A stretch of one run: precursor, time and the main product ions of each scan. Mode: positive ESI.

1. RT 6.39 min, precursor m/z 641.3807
strong (>30%): 187.0365 641.3812
medium (5-30%): 63.9992 188.0393

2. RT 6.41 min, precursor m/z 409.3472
strong (>30%): 81.0705 95.0860 107.0860 109.1015 119.0858 121.1015 133.1013 135.1169 147.1169 149.1326 161.1327 163.1482 175.1481 177.1639 187.1482 189.1640 203.1795
medium (5-30%): 93.0704 105.0703 123.1172 145.1013 159.1169

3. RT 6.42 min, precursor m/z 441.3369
strong (>30%): 81.0703 95.0859 107.0858 109.1013 119.0857 121.1013 123.1170 135.1169 137.1324 149.1324 187.1481
medium (5-30%): 63.9388 69.0706 133.1013 145.1009 147.1168 159.1166 161.1328 189.1639 191.1792 201.1639 203.1796

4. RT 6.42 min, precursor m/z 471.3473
strong (>30%): 95.0858 107.0858 109.1015 119.0856 121.1012 133.1011 135.1167 147.1168 175.1481 189.1637 191.1799
medium (5-30%): 81.0704 105.0701 149.1326 161.1326 163.1483 173.1328 177.1642 187.1482 201.1636 203.1797 425.3426

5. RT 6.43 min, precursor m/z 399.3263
strong (>30%): 81.0704 95.0860 107.0858 109.1015 121.1014 123.1170 135.1169 137.1325 147.1169 149.1325 191.1794
medium (5-30%): 69.0705 83.0860 93.0703 119.0857 133.1012 161.1326 163.1481 173.1325 175.1482 177.1273 203.1795

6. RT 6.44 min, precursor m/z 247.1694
strong (>30%): 119.0858 133.1013 159.1169 177.0911 201.1639
medium (5-30%): 55.0549 63.9496 93.0703 95.0860 105.0703 107.0859 109.1017 121.1015 131.0858 145.1013 147.1170 161.1327 163.0754 173.1326 202.1671 203.1796 247.1689

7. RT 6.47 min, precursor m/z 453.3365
strong (>30%): 81.0704 95.0859 107.0858 109.1014 119.0857 121.1014 123.1168 133.1012 135.1169 145.1011 147.1167 149.1322 157.1009 159.1169 161.1323 173.1322 175.1481 187.1481 189.1638 201.1636 389.3208
medium (5-30%): 69.0704

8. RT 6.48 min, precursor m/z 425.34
strong (>30%): 81.0703 95.0859 105.0702 107.0857 109.1013 119.0856 121.1013 133.1011 135.1167 147.1167 149.1323 159.1168 161.1324 175.1479 189.1635 191.1796
medium (5-30%): 69.0705 93.0702 123.1169 163.1481 173.1321 203.1790

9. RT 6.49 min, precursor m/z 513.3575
strong (>30%): 119.0855 175.1481 185.1325 189.1637 203.1431 467.3524
medium (5-30%): 64.0181 95.0859 107.0858 109.1014 121.1012 133.1012 135.1167 147.1169 161.1325 163.1482 187.1481 199.1482 201.1638 203.1788 215.1792 217.1591

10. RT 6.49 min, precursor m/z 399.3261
strong (>30%): 81.0704 95.0859 109.1014 123.1170 137.1325
medium (5-30%): 57.0707 67.0549 69.0705 83.0860 107.0859 119.0857 121.1012 133.1014 135.1171 147.1169 149.1323 159.1168 161.1325 173.1326 175.1481 201.1638 203.1797

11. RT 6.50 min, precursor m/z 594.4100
strong (>30%): 145.0285 177.0547
medium (5-30%): 81.0704 178.0580
weak (<5%): 63.9699 95.0860 117.0337 146.0320

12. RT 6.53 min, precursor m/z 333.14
strong (>30%): 131.0003 140.9846 143.0004 155.0004 167.0001 169.0160 174.9904 181.0159 185.0110 189.0059 203.0212 237.0419
medium (5-30%): 64.0055 157.0161 170.9953 183.0316 199.0259 201.0058 203.0373 205.0138 205.0520 239.0580

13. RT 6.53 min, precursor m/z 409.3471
strong (>30%): 81.0704 95.0860 105.0702 107.0860 109.1016 119.0858 121.1015 133.1013 135.1169 147.1169 149.1326 161.1327 163.1483 175.1482 177.1640 187.1483 189.1639 203.1796
medium (5-30%): 93.0704 123.1171 145.1015 205.1591

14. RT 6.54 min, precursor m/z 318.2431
strong (>30%): 318.2432
medium (5-30%): 67.0549 69.0706 79.0549 81.0706 93.0704 95.0859 107.0860 121.1018 162.1279 300.2327
weak (<5%): 55.0550 64.0783 64.0821 91.0546 96.0814 105.0703 109.1015 119.0858 120.0811 135.1170 148.1122

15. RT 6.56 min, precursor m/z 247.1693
strong (>30%): 119.0856 133.1011 159.1167 177.0909 201.1636
medium (5-30%): 55.0549 81.0703 93.0702 95.0859 105.0701 107.0857 121.1012 131.0856 145.1011 147.1166 161.1322 163.0752 173.1323 191.1066 202.1668 229.1589 247.1691

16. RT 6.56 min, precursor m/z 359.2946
strong (>30%): 95.0860 107.0860 109.1015 121.1014 127.1118 133.1013 135.1170 189.1638
medium (5-30%): 81.0704 83.0860 85.0653 119.0856 123.1170 147.1168 149.1324 159.1170 161.1324 173.1326 187.1484 203.1791 229.1953 231.1739

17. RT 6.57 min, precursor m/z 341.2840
strong (>30%): 81.0704 85.0653 93.0704 95.0859 107.0858 109.1015 119.0857 121.1014 123.1170 133.1013 135.1169 147.1169 161.1326 187.1482 189.1638 203.1796
medium (5-30%): 105.0702 159.1169 163.1482 173.1325 175.1482 323.2727

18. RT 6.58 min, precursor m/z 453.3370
strong (>30%): 95.0860 107.0858 119.0858 121.1015 175.1483 189.1640 217.1591 221.1538 407.3318 453.3374
medium (5-30%): 81.0704 109.1015 133.1013 135.1168 147.1168 149.1325 161.1324 163.1483 187.1484 201.1640 203.1794 435.3260

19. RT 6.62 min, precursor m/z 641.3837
strong (>30%): 187.0372 641.3839
medium (5-30%): 64.0825 64.0862 477.3361
weak (<5%): 75.8765 95.0856 209.0295 281.9811 315.9571 495.0280 587.7383 597.3901

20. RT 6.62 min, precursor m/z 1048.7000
strong (>30%): 475.3184 476.3216 535.3398 536.3429
weak (<5%): 83.0107 453.3355

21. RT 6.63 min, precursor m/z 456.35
strong (>30%): 81.0703 95.0859 107.0858 109.1014 119.0856 121.1013 133.1012 135.1168 147.1167 149.1325 161.1324 175.1483 177.1640 189.1637 191.1795 201.1637 203.1795
medium (5-30%): 123.1169 145.1011 159.1169 187.1481 205.1585

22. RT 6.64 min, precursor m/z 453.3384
strong (>30%): 95.0860 189.1639 217.1587 407.3309 435.3257 453.3365
medium (5-30%): 64.0218 107.0859 109.1014 119.0855 121.1014 123.1166 133.1011 135.1170 145.1013 149.1324 161.1322 175.1484 177.1640 187.1478 199.1486 201.1639

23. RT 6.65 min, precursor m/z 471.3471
strong (>30%): 187.1483 201.1640 205.1589 425.3419
medium (5-30%): 95.0860 107.0860 109.1014 119.0858 121.1015 133.1013 135.1171 147.1171 163.1117 163.1476 175.1485 189.1644 203.1799 255.2104 329.2474 355.2635 407.3317 426.3452

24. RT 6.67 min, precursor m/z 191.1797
strong (>30%): 95.0861 107.0860 109.1016 121.1015 135.1171 191.1798
medium (5-30%): 55.0550 69.0706 81.0705 83.0862 93.0704 97.1017 123.1172 149.1329
weak (<5%): 57.0706 67.0549 79.0547 96.0894 111.1171 122.1049 136.1204 145.1012

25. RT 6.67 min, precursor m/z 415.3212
strong (>30%): 81.0704 93.0703 95.0859 107.0859 109.1015 119.0858 121.1013 133.1012 135.0804 135.1168 145.1011 147.1168 149.1325 159.1165 161.1322 163.1119 163.1477 173.1323 177.1275 187.1482 191.1429 205.1584

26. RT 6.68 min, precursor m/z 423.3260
strong (>30%): 81.0704 93.0703 95.0859 105.0702 107.0858 109.1015 119.0857 121.1014 123.1170 133.1013 135.1169 145.1013 147.1169 149.1325 163.1481 175.1481 177.1637 187.1482 189.1639 207.1742 233.1535 423.3239

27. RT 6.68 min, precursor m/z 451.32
strong (>30%): 95.0859 105.0702 109.1015 119.0859 121.1013 145.1012 175.1481 187.1483 189.1639 217.1588 233.1535 405.3166 451.3217
medium (5-30%): 107.0859 133.1012 135.1167 159.1170 161.1324 173.1326 199.1481 201.1638 433.3104

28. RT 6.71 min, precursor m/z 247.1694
strong (>30%): 119.0858 133.1013 159.1169 177.0911 201.1639
medium (5-30%): 55.0550 81.0704 93.0704 95.0860 105.0703 107.0859 109.1015 121.1015 131.0856 145.1012 147.1170 161.1325 163.0756 173.1326 202.1673 229.1594 247.1690

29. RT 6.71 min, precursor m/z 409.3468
strong (>30%): 81.0704 93.0703 95.0859 107.0858 109.1015 119.0858 121.1014 133.1013 135.1169 147.1169 149.1325 163.1481 175.1482 177.1638 187.1482 189.1638 203.1795 215.1796 241.1949 255.2107 269.2263 409.3470

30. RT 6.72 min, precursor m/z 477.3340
strong (>30%): 477.3374
medium (5-30%): 107.0856
weak (<5%): 64.9267 108.9912 212.8873 302.9706 466.9035

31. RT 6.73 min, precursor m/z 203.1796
strong (>30%): 95.0861 119.0858 133.1014 147.1170 161.1327 203.1798
medium (5-30%): 55.0550 57.0706 63.8898 69.0705 81.0704 83.0861 105.0703 107.0859 109.1015 121.1014 145.1015 160.1237 175.1485
weak (<5%): 134.1048 148.1200 159.1174

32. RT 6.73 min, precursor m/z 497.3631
strong (>30%): 95.0860 109.1016 119.0857 135.1171 159.1170 191.1796 201.1640
medium (5-30%): 81.0704 93.0703 105.0703 107.0860 121.1014 123.1174 133.1014 145.1013 147.1168 149.1328 161.1328 173.1327 187.1484 189.1638 203.1794

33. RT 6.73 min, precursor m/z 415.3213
strong (>30%): 63.8919 81.0705 93.0703 95.0860 107.0857 109.1016 119.0857 121.1012 133.1012 135.1170 147.1166 149.1325 159.1167 161.1325 163.1116 163.1479 173.1327 177.1275 187.1482 191.1432 195.1378 205.1588

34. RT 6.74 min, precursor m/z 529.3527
strong (>30%): 95.0859 139.0753 483.3474
medium (5-30%): 109.1015 119.0859 121.1014 135.1167 147.0802 147.1166 165.0910 177.1635 187.1477 189.1637 203.1430 205.1591 217.1586 269.1902 287.2016 405.3147 413.2681 423.3267 465.3352

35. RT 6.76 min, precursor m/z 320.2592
strong (>30%): 320.2592
medium (5-30%): 55.0551 67.0550 81.0706 94.0658 95.0862 164.1438 178.1596 224.1647 236.1648 302.2484
weak (<5%): 69.0706 89.0603 93.0705 108.0813 109.1017 123.1173 135.1173 150.1278 177.1515 206.1545 250.1810

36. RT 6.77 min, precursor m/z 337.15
strong (>30%): 132.9960 144.9958 156.9960 159.0112 171.0116 172.9909 176.9856 187.0063 191.0015 205.0171 207.0476
medium (5-30%): 131.0006 142.9804 168.9958 174.9908 183.0118 185.0274 189.0062 190.0099 193.0320 201.0224 203.0014

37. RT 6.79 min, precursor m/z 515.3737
strong (>30%): 95.0860 119.0858 135.1170 147.1168 189.1639 201.1638 203.1794 205.1589 469.3681
medium (5-30%): 107.0859 109.1014 121.1014 133.1013 149.1325 161.1323 175.1482 187.1483 215.1792 255.2110 373.2745 399.2894 470.3720

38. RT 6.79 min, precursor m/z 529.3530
strong (>30%): 95.0861
medium (5-30%): 83.0862 107.0859 109.1016 119.0861 121.1015 135.1171 139.0756 147.0804 147.1170 165.0907 173.1329 175.1481 177.1642 187.1482 189.1639 201.1273 203.1436 217.1588 405.3174 413.2687 483.3483

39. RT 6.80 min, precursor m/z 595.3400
strong (>30%): 495.2414 511.2727 529.2836 531.2994
medium (5-30%): 63.9444 480.2177 494.2331 496.2483 512.2741 513.2524 530.2866 532.3021 571.3297
weak (<5%): 116.9723 481.2176 497.2540 513.2901

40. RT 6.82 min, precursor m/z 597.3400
strong (>30%): 497.2409 512.2765 513.2697 530.2875 531.2808 533.2963
medium (5-30%): 481.2223 482.2153 495.2367 496.2448 498.2454 511.2685 514.2700 515.2542 529.2830 532.2966
weak (<5%): 534.2988

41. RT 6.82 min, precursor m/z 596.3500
strong (>30%): 495.2416 496.2480 511.2729 512.2764 513.2687 529.2840 530.2874 531.2932
medium (5-30%): 480.2180 481.2209 482.2108 494.2344 497.2455 498.2490 532.3024 533.2960
weak (<5%): 116.9724 255.0527 514.2522 514.2914

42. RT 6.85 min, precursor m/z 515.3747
strong (>30%): 64.0608 95.0860 107.0857 119.0857 135.1170 147.1170 189.1637 201.1637 203.1797 205.1592 373.2738 469.3681
medium (5-30%): 109.1015 121.1015 133.1014 149.1323 161.1326 175.1487 177.1640 187.1476 255.2117 399.2896

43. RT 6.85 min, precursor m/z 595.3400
strong (>30%): 495.2403 511.2716 529.2823 531.2979
medium (5-30%): 63.9687 480.2169 494.2303 496.2474 512.2755 513.2513 513.2874 530.2852 532.3021
weak (<5%): 303.0878 481.2226 571.3262

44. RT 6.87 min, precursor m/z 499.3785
strong (>30%): 81.0704 95.0860 107.0859 109.1015 119.0857 121.1013 123.1169 133.1013 135.1169 145.1015 147.1169 149.1326 159.1169 161.1326 173.1327 175.1483 187.1481 189.1640 201.1638 203.1795 499.3778
medium (5-30%): 105.0700

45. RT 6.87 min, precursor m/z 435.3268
strong (>30%): 81.0705 95.0860 107.0859 109.1015 119.0858 121.1014 133.1013 145.1013 147.1168 159.1169 161.1325 173.1325 175.1481 187.1483 189.1638 201.1639 213.1639 215.1793 253.1952 299.2007 389.3214 435.3259

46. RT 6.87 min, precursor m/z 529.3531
strong (>30%): 95.0860 483.3468
medium (5-30%): 107.0859 109.1017 119.0857 135.1169 139.0753 147.0805 177.1640 187.1478 189.1639 203.1432 205.1590 217.1587 269.1901 287.2007 335.2371 353.2469 405.3158 413.2699 423.3263 465.3367

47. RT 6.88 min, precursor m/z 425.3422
strong (>30%): 69.0706 81.0704 95.0860 107.0859 109.1015 119.0858 121.1015 133.1016 135.1169 147.1169 149.1328 161.1327 163.1484 175.1485 177.1636 187.1481 189.1639 407.3309 425.3422
medium (5-30%): 123.1172 203.1801 205.1589

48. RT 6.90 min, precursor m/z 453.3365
strong (>30%): 81.0704 95.0859 105.0703 107.0859 109.1014 119.0857 121.1015 133.1012 135.1169 147.1167 149.1325 161.1328 175.1481 177.1641 187.1482 189.1639 191.1793 201.1640 217.1588 219.1744 407.3324 453.3381

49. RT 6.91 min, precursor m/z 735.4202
strong (>30%): 457.2314 735.4200
medium (5-30%): 441.2365 458.2348 514.2658 679.3581
weak (<5%): 181.0710 253.0804 499.2425 513.2571

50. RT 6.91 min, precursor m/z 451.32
strong (>30%): 81.0705 93.0705 95.0860 107.0860 109.1017 119.0858 121.1015 133.1015 135.1170 145.1014 147.1170 149.1327 159.1171 161.1327 163.1484 173.1325 175.1485 177.1640 187.1482 189.1640 201.1638 451.3215

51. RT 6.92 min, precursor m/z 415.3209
strong (>30%): 95.0859 107.0858 109.1014 121.1013 133.1012 135.1168 147.1168 177.1273 195.1379
medium (5-30%): 81.0704 93.0702 105.0702 119.0856 145.1010 149.1325 159.1168 161.1323 177.1632 189.1634 201.1637 203.1792 207.1378

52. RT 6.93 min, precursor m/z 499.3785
strong (>30%): 81.0704 95.0860 107.0859 109.1016 119.0859 121.1015 133.1015 135.1169 147.1168 149.1323 161.1325 175.1481 177.1637 189.1640 203.1794 277.1790 481.3686 499.3785
medium (5-30%): 93.0704 123.1172 125.0966 191.1798

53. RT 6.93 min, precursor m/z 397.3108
strong (>30%): 95.0860 107.0858 109.1015 121.1014 133.1013 135.1169 145.1012 147.1168 159.1169 173.1326 187.1482 201.1638
medium (5-30%): 81.0704 93.0703 119.0858 149.1327 161.1326 175.1483 189.1642 203.1795 215.1794 397.3107

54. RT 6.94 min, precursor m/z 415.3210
strong (>30%): 95.0859 107.0858 109.1014 121.1013 133.1013 135.1169 147.1168 177.1273 195.1380
medium (5-30%): 81.0704 93.0703 119.0857 136.1201 145.1013 149.1326 159.1169 161.1324 178.1307 189.1636 196.1415 201.1638 203.1792

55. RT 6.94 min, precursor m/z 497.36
strong (>30%): 95.0860 107.0860 109.1015 119.0859 121.1016 147.1171 187.1484 189.1640 205.1588 497.3667
medium (5-30%): 81.0705 133.1015 135.1170 145.1012 149.1327 159.1171 161.1323 163.1485 175.1483 177.1640 191.1792 201.1639

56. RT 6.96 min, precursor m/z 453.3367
strong (>30%): 81.0705 95.0860 105.0704 107.0860 109.1017 119.0858 121.1016 133.1013 135.1171 147.1171 149.1326 173.1330 175.1483 177.1641 187.1483 189.1642 201.1636 407.3319 453.3392
medium (5-30%): 161.1329 163.1485 203.1805

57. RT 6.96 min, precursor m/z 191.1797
strong (>30%): 95.0861 107.0860 109.1017 121.1016 135.1171 191.1798
medium (5-30%): 55.0550 69.0706 81.0706 83.0862 93.0705 97.1017 123.1171 149.1327
weak (<5%): 57.0706 67.0550 79.0550 111.1175 122.1049 133.1014 136.1208 163.1483

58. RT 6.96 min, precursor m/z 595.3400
strong (>30%): 294.0764 465.2672 467.2837 531.2991
medium (5-30%): 245.0840 261.0797 262.0863 263.0927 280.0978 281.1046 447.2166 449.2353 450.2436 451.2523 457.2628 463.2523 466.2709 468.2887 485.2946 491.2585 511.2733 529.2836

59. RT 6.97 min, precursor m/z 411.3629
strong (>30%): 81.0704 95.0860 107.0859 109.1015 121.1014 135.1170 149.1326 163.1482 177.1640 189.1639 203.1797
medium (5-30%): 93.0704 105.0702 119.0858 123.1170 133.1013 147.1171 161.1327 175.1483 187.1483 191.1796 411.3629

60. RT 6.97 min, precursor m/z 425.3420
strong (>30%): 95.0860 203.1433 205.1589 407.3305 425.3416
medium (5-30%): 69.0705 81.0705 107.0859 109.1015 119.0858 121.1014 123.1170 133.1015 135.1169 147.1170 149.1327 161.1324 163.1482 187.1481 189.1643 201.1276 203.1795

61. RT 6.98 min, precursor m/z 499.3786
strong (>30%): 81.0706 95.0861 107.0861 109.1016 119.0859 121.1016 133.1017 135.1171 147.1173 161.1330 175.1484 177.1640 187.1484 189.1641 203.1799 481.3723 499.3807
medium (5-30%): 105.0704 149.1325 163.1480 191.1801 277.1800

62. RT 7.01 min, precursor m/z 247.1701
strong (>30%): 119.0861 133.1017 159.1174 177.0916 201.1645
medium (5-30%): 55.0551 69.0707 93.0706 95.0863 105.0706 107.0862 109.1017 121.1018 131.0861 145.1017 147.1174 161.1329 163.0759 173.1331 202.1681 229.1593 247.1703

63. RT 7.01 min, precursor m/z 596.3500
strong (>30%): 262.0867 280.0979 294.0775 449.2373 450.2409 451.2480 465.2697 467.2851 468.2878
medium (5-30%): 245.0479 245.0853 261.0790 263.0966 281.1066 295.0806 432.1980 447.2217 452.2556 453.2573 463.2556 466.2721 469.2812

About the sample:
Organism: Euphorbiaceae
Acquired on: Q-Exactive Plus
Preparation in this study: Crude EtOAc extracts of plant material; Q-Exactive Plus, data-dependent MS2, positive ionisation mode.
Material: plant crude extract
Extract: ethyl acetate
Setting: New Caledonia
Method: Q-Exactive Plus, ddMS2, positive mode
Study: New Caledonian Euphorbiaceae part1
Keywords: euphorbiaceae, new-caledonia
